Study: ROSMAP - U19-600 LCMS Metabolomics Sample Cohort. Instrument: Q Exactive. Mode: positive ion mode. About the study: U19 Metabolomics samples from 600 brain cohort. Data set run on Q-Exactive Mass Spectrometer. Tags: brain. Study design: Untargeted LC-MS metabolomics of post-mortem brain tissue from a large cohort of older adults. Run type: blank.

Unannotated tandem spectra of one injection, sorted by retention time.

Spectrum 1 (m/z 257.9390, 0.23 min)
ion at 59.057, 34
ion at 60.000, 35
ion at 60.082, 45
ion at 104.107, 1000
ion at 105.111, 42
ion at 125.000, 95
ion at 133.051, 43
ion at 140.068, 44
ion at 184.074, 49
ion at 191.040, 206
ion at 216.950, 45
ion at 218.041, 37
ion at 234.952, 148
ion at 239.746, 41

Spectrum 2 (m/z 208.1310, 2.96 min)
ion at 84.960, 1000
ion at 102.971, 158
ion at 120.981, 51
ion at 125.986, 261
ion at 143.997, 227
ion at 146.030, 35
ion at 149.060, 34
ion at 184.969, 78
ion at 208.131, 227

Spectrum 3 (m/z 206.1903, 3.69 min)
ion at 80.948, 62
ion at 84.960, 1000
ion at 102.971, 147
ion at 116.053, 40
ion at 120.981, 59
ion at 125.986, 321
ion at 143.997, 376
ion at 184.969, 51
ion at 206.190, 440

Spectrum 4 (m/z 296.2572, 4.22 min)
ion at 57.071, 53
ion at 67.055, 95
ion at 69.071, 50
ion at 80.949, 105
ion at 81.070, 96
ion at 82.946, 106
ion at 83.086, 70
ion at 90.977, 102
ion at 91.889, 68
ion at 93.070, 51
ion at 95.086, 88
ion at 99.081, 45
ion at 105.979, 46
ion at 109.102, 67
ion at 146.985, 55
ion at 149.132, 53
ion at 152.121, 46
ion at 153.127, 45
ion at 159.117, 46
ion at 177.164, 55
ion at 193.864, 56
ion at 232.929, 108
ion at 243.211, 56
ion at 249.811, 55
ion at 250.938, 103
ion at 261.222, 53
ion at 279.231, 68
ion at 296.256, 1000

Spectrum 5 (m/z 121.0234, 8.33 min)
ion at 56.966, 269
ion at 70.013, 277
ion at 79.019, 1000
ion at 88.024, 447

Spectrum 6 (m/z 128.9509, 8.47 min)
ion at 77.999, 108
ion at 86.007, 69
ion at 87.005, 1000
ion at 96.010, 105
ion at 111.969, 55
ion at 113.964, 724
